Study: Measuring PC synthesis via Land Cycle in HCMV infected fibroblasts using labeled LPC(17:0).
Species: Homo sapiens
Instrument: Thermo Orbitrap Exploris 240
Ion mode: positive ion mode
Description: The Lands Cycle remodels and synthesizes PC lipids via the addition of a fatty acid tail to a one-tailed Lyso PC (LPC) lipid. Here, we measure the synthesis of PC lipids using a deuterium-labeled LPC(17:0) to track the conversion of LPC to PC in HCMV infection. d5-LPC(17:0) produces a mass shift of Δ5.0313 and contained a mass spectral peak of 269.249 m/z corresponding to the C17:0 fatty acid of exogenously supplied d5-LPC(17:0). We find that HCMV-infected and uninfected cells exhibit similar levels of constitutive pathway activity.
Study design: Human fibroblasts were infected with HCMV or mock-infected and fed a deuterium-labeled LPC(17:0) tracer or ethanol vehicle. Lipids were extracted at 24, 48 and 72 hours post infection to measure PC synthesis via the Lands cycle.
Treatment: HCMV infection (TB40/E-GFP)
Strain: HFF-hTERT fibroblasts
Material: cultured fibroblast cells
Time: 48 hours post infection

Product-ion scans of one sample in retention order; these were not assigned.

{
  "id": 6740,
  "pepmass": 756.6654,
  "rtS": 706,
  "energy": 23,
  "mz_values": [160.136, 202.089, 244.184, 363.212, 377.731, 577.676],
  "intensity_values": [597, 999, 767, 637, 677, 657]
}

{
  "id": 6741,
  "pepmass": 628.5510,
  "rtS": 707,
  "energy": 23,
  "mz_values": [114.848, 116.915, 235.837, 415.254, 417.492, 459.198],
  "intensity_values": [729, 778, 685, 999, 741, 747]
}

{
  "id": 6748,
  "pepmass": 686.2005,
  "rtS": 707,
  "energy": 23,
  "mz_values": [125.075, 221.084, 225.043, 239.095, 299.062, 343.015, 351.947, 355.070, 356.071, 357.067, 359.029, 360.028, 361.027, 429.088, 430.088, 431.087, 677.451, 686.197],
  "intensity_values": [62, 67, 72, 131, 80, 116, 62, 235, 260, 352, 223, 137, 231, 455, 327, 999, 59, 104]
}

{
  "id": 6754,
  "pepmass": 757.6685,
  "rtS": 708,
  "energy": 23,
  "mz_values": [136.946, 149.045, 167.056, 190.097, 221.085, 225.044, 239.095, 281.051, 295.103, 299.062, 341.018, 355.070, 359.027, 367.212, 415.036, 429.089, 503.107],
  "intensity_values": [50, 133, 82, 57, 237, 110, 225, 377, 71, 999, 138, 401, 400, 49, 538, 790, 610]
}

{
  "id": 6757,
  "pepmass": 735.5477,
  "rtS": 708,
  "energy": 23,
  "mz_values": [184.074, 192.816, 227.874, 293.818, 318.206, 661.715, 735.558],
  "intensity_values": [398, 375, 326, 311, 331, 377, 999]
}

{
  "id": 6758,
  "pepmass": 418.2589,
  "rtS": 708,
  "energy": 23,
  "mz_values": [77.080, 103.113, 162.859, 230.905, 233.738, 327.661, 344.314, 344.925, 377.214],
  "intensity_values": [870, 899, 957, 999, 891, 939, 934, 961, 965]
}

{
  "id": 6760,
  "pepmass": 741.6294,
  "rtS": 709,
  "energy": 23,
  "mz_values": [94.940, 104.856, 148.829, 225.082, 238.249, 263.729, 279.813, 531.790, 555.647, 652.303],
  "intensity_values": [822, 789, 679, 807, 811, 882, 881, 816, 802, 999]
}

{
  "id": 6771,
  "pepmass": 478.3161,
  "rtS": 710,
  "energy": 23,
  "mz_values": [51.849, 53.684, 55.022, 207.939, 223.528, 303.754],
  "intensity_values": [999, 876, 877, 828, 809, 803]
}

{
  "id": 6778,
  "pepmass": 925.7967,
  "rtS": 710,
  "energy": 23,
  "mz_values": [111.903, 247.866, 260.144, 285.067, 288.978, 360.152, 467.419, 644.599, 753.799],
  "intensity_values": [450, 665, 479, 479, 483, 476, 555, 999, 518]
}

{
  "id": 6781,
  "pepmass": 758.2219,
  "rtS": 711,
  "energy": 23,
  "mz_values": [149.045, 167.055, 184.073, 221.085, 225.043, 239.095, 281.051, 295.103, 299.062, 341.019, 355.070, 359.028, 415.037, 429.088, 475.001, 502.972, 503.108, 758.222],
  "intensity_values": [121, 116, 186, 139, 84, 260, 358, 82, 999, 136, 313, 319, 423, 597, 46, 39, 593, 61]
}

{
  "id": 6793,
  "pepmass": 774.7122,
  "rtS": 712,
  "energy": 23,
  "mz_values": [102.128, 183.894, 184.073, 342.990, 427.657, 448.654],
  "intensity_values": [999, 287, 368, 272, 296, 355]
}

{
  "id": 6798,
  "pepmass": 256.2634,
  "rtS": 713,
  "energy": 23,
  "mz_values": [256.186, 256.263],
  "intensity_values": [9, 999]
}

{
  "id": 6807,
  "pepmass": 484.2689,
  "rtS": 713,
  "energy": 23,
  "mz_values": [63.953, 89.060, 124.849, 133.086, 161.842, 169.076, 189.886, 195.100, 220.786, 289.229, 353.657, 386.272, 399.178, 467.358, 484.275],
  "intensity_values": [61, 88, 69, 117, 63, 63, 64, 66, 71, 61, 79, 69, 131, 151, 999]
}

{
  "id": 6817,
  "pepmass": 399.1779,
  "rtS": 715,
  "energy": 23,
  "mz_values": [116.107, 134.117, 202.066, 380.352, 381.356, 399.178],
  "intensity_values": [14, 20, 7, 8, 7, 999]
}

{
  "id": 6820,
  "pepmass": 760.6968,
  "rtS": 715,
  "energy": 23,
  "mz_values": [184.073, 239.096, 281.052, 283.050, 299.062, 300.062, 301.060, 355.070, 356.071, 359.029, 361.026, 415.035, 417.035, 429.088, 430.089, 431.087, 504.110, 505.105],
  "intensity_values": [999, 82, 155, 101, 308, 192, 123, 123, 88, 83, 95, 90, 139, 99, 101, 174, 84, 143]
}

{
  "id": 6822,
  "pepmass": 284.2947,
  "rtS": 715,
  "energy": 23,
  "mz_values": [284.295],
  "intensity_values": [999]
}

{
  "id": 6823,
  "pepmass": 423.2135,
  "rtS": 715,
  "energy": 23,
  "mz_values": [60.053, 66.909, 77.958, 133.086, 265.067, 293.287, 400.335, 423.214],
  "intensity_values": [17, 15, 14, 23, 14, 15, 15, 999]
}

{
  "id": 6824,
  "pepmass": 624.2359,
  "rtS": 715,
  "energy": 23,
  "mz_values": [120.130, 239.096, 369.123, 396.214, 489.963, 493.053, 539.547],
  "intensity_values": [808, 999, 893, 906, 792, 887, 868]
}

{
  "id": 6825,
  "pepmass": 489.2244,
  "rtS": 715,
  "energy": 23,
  "mz_values": [76.050, 141.065, 316.843, 335.902, 377.188, 433.252, 444.452, 489.226],
  "intensity_values": [14, 13, 14, 14, 30, 30, 13, 999]
}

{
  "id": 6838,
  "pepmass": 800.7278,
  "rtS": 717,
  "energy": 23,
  "mz_values": [102.127, 151.135, 184.073, 455.282, 527.954, 715.625, 754.223],
  "intensity_values": [999, 132, 153, 122, 140, 126, 138]
}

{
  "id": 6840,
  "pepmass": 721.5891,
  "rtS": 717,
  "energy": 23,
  "mz_values": [353.245, 721.589],
  "intensity_values": [120, 999]
}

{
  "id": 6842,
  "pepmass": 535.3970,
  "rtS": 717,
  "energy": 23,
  "mz_values": [135.114, 217.752, 281.051, 299.063, 503.105, 535.396],
  "intensity_values": [14, 16, 28, 20, 20, 999]
}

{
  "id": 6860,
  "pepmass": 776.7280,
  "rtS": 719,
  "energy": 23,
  "mz_values": [102.128, 187.955, 247.793, 248.241, 277.736, 289.917, 292.027, 755.103],
  "intensity_values": [999, 411, 449, 396, 401, 366, 373, 396]
}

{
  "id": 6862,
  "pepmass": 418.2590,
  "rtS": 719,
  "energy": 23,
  "mz_values": [58.997, 74.987, 94.057, 350.786],
  "intensity_values": [719, 831, 999, 744]
}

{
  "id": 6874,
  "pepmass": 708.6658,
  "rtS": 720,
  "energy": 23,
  "mz_values": [221.213, 285.013, 342.793, 530.012, 538.870, 544.523],
  "intensity_values": [949, 884, 970, 999, 910, 927]
}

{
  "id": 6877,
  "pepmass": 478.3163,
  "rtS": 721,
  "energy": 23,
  "mz_values": [55.947, 115.896, 268.049, 400.669],
  "intensity_values": [765, 982, 999, 917]
}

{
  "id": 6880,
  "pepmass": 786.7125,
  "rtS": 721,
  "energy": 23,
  "mz_values": [102.128, 119.940, 165.875, 184.073, 211.175, 458.231],
  "intensity_values": [100, 74, 75, 999, 80, 76]
}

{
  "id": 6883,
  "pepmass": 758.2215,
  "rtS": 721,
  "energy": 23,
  "mz_values": [107.967, 149.045, 167.056, 184.073, 221.084, 225.043, 239.095, 281.051, 295.104, 299.062, 341.019, 355.070, 359.028, 415.036, 429.088, 475.006, 503.107, 758.221],
  "intensity_values": [48, 102, 134, 210, 229, 79, 169, 365, 94, 999, 118, 444, 420, 394, 696, 47, 571, 91]
}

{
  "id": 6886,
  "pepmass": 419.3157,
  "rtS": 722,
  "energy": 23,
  "mz_values": [54.970, 102.954, 130.097, 132.840, 134.834, 175.130, 192.236, 259.892, 282.164, 349.897, 363.172],
  "intensity_values": [597, 482, 651, 516, 483, 490, 572, 664, 495, 574, 999]
}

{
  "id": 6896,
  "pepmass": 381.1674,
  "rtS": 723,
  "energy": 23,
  "mz_values": [380.352, 381.167, 381.298, 381.356],
  "intensity_values": [25, 999, 64, 36]
}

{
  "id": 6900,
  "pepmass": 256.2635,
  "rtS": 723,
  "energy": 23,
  "mz_values": [256.186, 256.263],
  "intensity_values": [8, 999]
}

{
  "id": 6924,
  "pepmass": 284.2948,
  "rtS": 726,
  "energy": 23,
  "mz_values": [284.295],
  "intensity_values": [999]
}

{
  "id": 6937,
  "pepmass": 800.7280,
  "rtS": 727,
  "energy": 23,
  "mz_values": [102.128, 109.823, 138.198, 184.610, 226.570, 318.698, 435.629],
  "intensity_values": [999, 235, 268, 232, 247, 278, 247]
}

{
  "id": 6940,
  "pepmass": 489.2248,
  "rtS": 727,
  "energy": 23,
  "mz_values": [123.876, 197.864, 391.256, 400.981, 418.993, 433.249, 484.360, 489.225],
  "intensity_values": [11, 12, 12, 13, 16, 14, 13, 999]
}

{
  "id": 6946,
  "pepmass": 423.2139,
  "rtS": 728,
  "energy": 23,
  "mz_values": [79.007, 89.060, 89.993, 133.086, 184.840, 211.076, 255.723, 345.336, 416.245, 423.214],
  "intensity_values": [14, 17, 15, 25, 14, 14, 14, 13, 14, 999]
}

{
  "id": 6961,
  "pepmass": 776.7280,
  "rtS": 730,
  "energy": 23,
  "mz_values": [102.128, 133.081, 196.830, 203.793, 326.327, 734.508],
  "intensity_values": [999, 711, 718, 802, 863, 742]
}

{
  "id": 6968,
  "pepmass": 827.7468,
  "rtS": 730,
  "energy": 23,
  "mz_values": [102.128, 103.131, 177.045, 189.164, 203.149, 280.319, 355.717, 524.473, 525.479, 551.503, 552.507, 553.510, 554.513, 580.537, 581.541, 582.546, 671.865, 757.892],
  "intensity_values": [108, 54, 39, 36, 37, 39, 36, 55, 99, 104, 513, 999, 692, 51, 74, 44, 42, 39]
}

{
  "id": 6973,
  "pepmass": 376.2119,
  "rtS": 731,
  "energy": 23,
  "mz_values": [75.963, 159.858, 177.897, 209.117, 376.214],
  "intensity_values": [473, 479, 473, 511, 999]
}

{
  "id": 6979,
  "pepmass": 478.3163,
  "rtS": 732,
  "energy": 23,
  "mz_values": [77.041, 94.031, 108.993, 215.064, 265.037, 440.395],
  "intensity_values": [999, 799, 816, 794, 903, 825]
}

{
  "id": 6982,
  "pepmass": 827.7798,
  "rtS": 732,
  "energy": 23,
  "mz_values": [91.906, 102.128, 224.772, 227.082, 524.476, 525.481, 551.504, 552.506, 553.458, 553.509, 554.512, 581.542, 741.597],
  "intensity_values": [46, 93, 39, 39, 58, 95, 111, 628, 33, 999, 674, 74, 42]
}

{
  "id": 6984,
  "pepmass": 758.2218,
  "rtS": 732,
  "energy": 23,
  "mz_values": [149.045, 167.055, 184.073, 221.084, 225.043, 237.050, 239.095, 281.051, 295.103, 299.062, 341.018, 355.070, 359.028, 415.037, 429.089, 475.002, 503.107, 758.225],
  "intensity_values": [74, 130, 170, 120, 80, 52, 236, 300, 56, 999, 96, 380, 340, 453, 626, 57, 566, 46]
}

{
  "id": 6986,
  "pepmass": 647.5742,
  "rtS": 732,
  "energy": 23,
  "mz_values": [128.978, 259.205, 265.999, 279.229, 279.247, 349.793, 350.180, 518.841, 555.789, 580.286, 647.574],
  "intensity_values": [33, 36, 31, 327, 44, 35, 34, 36, 37, 33, 999]
}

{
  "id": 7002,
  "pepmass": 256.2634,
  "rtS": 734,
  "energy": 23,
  "mz_values": [256.186, 256.263],
  "intensity_values": [8, 999]
}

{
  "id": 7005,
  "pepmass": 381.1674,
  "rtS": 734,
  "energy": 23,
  "mz_values": [243.873, 381.167],
  "intensity_values": [11, 999]
}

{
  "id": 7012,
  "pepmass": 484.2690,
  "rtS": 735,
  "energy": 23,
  "mz_values": [89.060, 133.085, 183.812, 399.177, 467.357, 484.274],
  "intensity_values": [195, 178, 83, 220, 139, 999]
}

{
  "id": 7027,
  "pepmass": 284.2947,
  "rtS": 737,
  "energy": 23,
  "mz_values": [284.295],
  "intensity_values": [999]
}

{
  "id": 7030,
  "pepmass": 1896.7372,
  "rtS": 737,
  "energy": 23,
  "mz_values": [279.229, 280.234, 282.539, 384.044, 647.573, 648.577, 649.582, 782.108, 995.550, 1449.195, 1686.976],
  "intensity_values": [97, 16, 11, 10, 999, 479, 15, 10, 12, 10, 12]
}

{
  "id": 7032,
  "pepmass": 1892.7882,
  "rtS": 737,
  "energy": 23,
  "mz_values": [207.397, 218.012, 267.219, 294.892, 318.018, 369.352, 370.354, 606.449, 1092.611],
  "intensity_values": [114, 104, 100, 126, 104, 999, 218, 104, 126]
}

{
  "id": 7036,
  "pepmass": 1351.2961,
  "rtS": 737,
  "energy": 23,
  "mz_values": [187.142, 198.034, 202.067, 229.824, 274.327, 365.152, 625.153, 883.914, 1046.514, 1124.926, 1328.836],
  "intensity_values": [883, 810, 794, 852, 754, 753, 956, 837, 762, 999, 955]
}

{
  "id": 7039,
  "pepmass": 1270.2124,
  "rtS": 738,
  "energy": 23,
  "mz_values": [206.256, 238.822, 308.305, 330.332, 369.352, 370.328, 370.355, 371.358, 447.148],
  "intensity_values": [223, 235, 241, 236, 788, 275, 999, 524, 271]
}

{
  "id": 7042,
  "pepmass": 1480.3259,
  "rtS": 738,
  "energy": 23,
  "mz_values": [211.992, 447.139, 728.770, 855.738, 856.745, 1024.802],
  "intensity_values": [90, 90, 106, 802, 999, 97]
}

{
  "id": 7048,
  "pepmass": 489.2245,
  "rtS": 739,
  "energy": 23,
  "mz_values": [54.943, 141.053, 238.954, 377.191, 394.768, 433.250, 489.226],
  "intensity_values": [14, 17, 17, 32, 19, 52, 999]
}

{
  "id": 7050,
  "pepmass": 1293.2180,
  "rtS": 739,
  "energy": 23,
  "mz_values": [155.934, 234.824, 369.351, 369.380, 370.355, 493.368, 819.432, 839.150, 1115.160, 1215.935],
  "intensity_values": [36, 37, 999, 54, 506, 33, 36, 33, 38, 38]
}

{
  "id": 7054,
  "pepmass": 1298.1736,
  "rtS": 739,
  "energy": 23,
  "mz_values": [279.231, 305.245, 306.249, 392.243, 647.573, 648.577, 673.589, 674.592, 675.596, 732.039, 1229.714],
  "intensity_values": [13, 96, 28, 11, 101, 93, 999, 947, 36, 12, 12]
}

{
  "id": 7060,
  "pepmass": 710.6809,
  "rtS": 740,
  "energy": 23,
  "mz_values": [84.881, 121.238, 148.546, 159.731, 162.532, 197.425, 216.124, 294.090],
  "intensity_values": [999, 770, 821, 833, 975, 816, 786, 856]
}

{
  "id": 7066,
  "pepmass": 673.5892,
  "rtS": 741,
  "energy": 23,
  "mz_values": [216.876, 278.021, 305.245, 306.248, 307.251, 370.356],
  "intensity_values": [57, 59, 836, 999, 295, 81]
}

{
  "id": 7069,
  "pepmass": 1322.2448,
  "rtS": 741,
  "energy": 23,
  "mz_values": [141.866, 249.946, 256.285, 369.352, 370.355, 371.358, 372.362, 384.979, 647.633, 1101.819],
  "intensity_values": [48, 51, 42, 741, 999, 313, 67, 56, 50, 50]
}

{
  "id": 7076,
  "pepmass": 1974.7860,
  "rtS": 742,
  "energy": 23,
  "mz_values": [167.534, 170.243, 248.154, 264.759, 281.105, 305.245, 375.828, 444.754, 476.757, 673.589, 674.519, 674.592, 895.879],
  "intensity_values": [11, 11, 11, 11, 11, 62, 13, 11, 12, 999, 28, 536, 13]
}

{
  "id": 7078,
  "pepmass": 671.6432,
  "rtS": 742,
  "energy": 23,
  "mz_values": [86.915, 92.950, 102.127, 106.111, 184.788, 238.179, 311.237, 398.339, 410.912, 497.134, 510.458],
  "intensity_values": [602, 684, 917, 622, 613, 725, 625, 827, 733, 755, 999]
}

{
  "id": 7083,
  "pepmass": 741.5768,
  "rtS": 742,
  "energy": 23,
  "mz_values": [89.925, 90.922, 90.977, 149.167, 191.820, 202.066, 280.729, 386.956, 468.396, 673.589],
  "intensity_values": [159, 161, 999, 160, 160, 237, 167, 159, 177, 310]
}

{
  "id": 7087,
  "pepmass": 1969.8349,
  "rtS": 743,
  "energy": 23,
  "mz_values": [209.357, 244.963, 270.648, 332.359, 369.352, 370.356, 418.539, 420.743, 421.726, 427.317, 451.971, 487.135, 592.761, 621.738, 1147.222, 1874.301],
  "intensity_values": [154, 221, 159, 160, 999, 363, 146, 156, 168, 163, 166, 185, 175, 188, 177, 217]
}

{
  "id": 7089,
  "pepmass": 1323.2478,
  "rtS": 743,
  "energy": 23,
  "mz_values": [305.246, 369.352, 370.354, 371.358, 673.589],
  "intensity_values": [53, 32, 37, 22, 999]
}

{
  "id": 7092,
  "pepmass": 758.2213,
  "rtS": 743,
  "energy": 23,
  "mz_values": [107.967, 149.045, 167.056, 184.074, 221.084, 225.043, 239.095, 281.051, 295.104, 299.062, 313.114, 341.019, 355.070, 359.029, 415.037, 429.088, 503.107, 758.224],
  "intensity_values": [225, 106, 61, 178, 199, 90, 208, 296, 101, 999, 53, 106, 447, 406, 364, 770, 593, 109]
}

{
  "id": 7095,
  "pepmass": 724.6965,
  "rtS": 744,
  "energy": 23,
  "mz_values": [103.872, 133.929, 156.156, 328.010, 355.325, 392.732, 444.311, 642.770],
  "intensity_values": [797, 936, 911, 855, 999, 912, 848, 861]
}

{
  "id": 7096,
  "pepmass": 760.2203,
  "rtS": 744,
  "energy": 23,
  "mz_values": [107.967, 184.073, 202.089, 281.052, 283.048, 299.061, 300.062, 301.059, 355.071, 356.072, 359.029, 361.028, 415.037, 417.035, 429.089, 431.088, 504.107, 505.104],
  "intensity_values": [140, 999, 113, 249, 129, 533, 170, 276, 137, 138, 137, 142, 147, 119, 255, 218, 139, 346]
}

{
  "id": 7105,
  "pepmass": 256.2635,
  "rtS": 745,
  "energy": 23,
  "mz_values": [256.186, 256.263],
  "intensity_values": [9, 999]
}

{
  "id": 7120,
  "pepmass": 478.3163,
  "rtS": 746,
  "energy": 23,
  "mz_values": [95.912, 106.063, 245.825, 325.956, 326.980],
  "intensity_values": [945, 999, 930, 904, 860]
}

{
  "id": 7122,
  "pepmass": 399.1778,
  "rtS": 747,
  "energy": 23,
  "mz_values": [116.107, 134.118, 155.143, 380.353, 381.356, 399.178],
  "intensity_values": [8, 11, 6, 8, 9, 999]
}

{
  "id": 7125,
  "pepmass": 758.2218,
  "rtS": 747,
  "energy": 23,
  "mz_values": [167.056, 184.074, 221.085, 239.095, 281.052, 282.051, 299.062, 300.062, 355.069, 356.072, 359.028, 360.030, 415.038, 416.039, 429.088, 430.089, 503.108, 504.108],
  "intensity_values": [125, 469, 160, 189, 275, 147, 999, 426, 309, 199, 281, 166, 307, 254, 285, 365, 260, 480]
}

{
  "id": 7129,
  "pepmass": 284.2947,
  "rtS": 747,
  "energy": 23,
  "mz_values": [284.295],
  "intensity_values": [999]
}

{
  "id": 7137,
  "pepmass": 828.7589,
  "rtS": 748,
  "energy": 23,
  "mz_values": [102.128, 103.959, 110.065, 198.235, 350.305, 386.368, 463.918, 531.092],
  "intensity_values": [999, 309, 297, 255, 271, 247, 293, 294]
}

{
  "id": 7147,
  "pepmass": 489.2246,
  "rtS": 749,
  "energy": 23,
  "mz_values": [95.967, 106.961, 142.038, 194.086, 226.005, 377.189, 418.996, 433.251, 489.225],
  "intensity_values": [11, 15, 12, 11, 12, 18, 14, 36, 999]
}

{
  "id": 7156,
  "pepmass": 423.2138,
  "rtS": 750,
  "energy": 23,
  "mz_values": [126.979, 128.021, 133.086, 135.983, 195.171, 253.714, 302.022, 423.214],
  "intensity_values": [15, 15, 18, 15, 14, 14, 14, 999]
}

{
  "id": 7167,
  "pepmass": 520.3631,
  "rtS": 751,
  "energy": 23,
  "mz_values": [61.930, 83.000, 171.159, 279.721, 442.046, 474.853],
  "intensity_values": [999, 808, 767, 799, 817, 858]
}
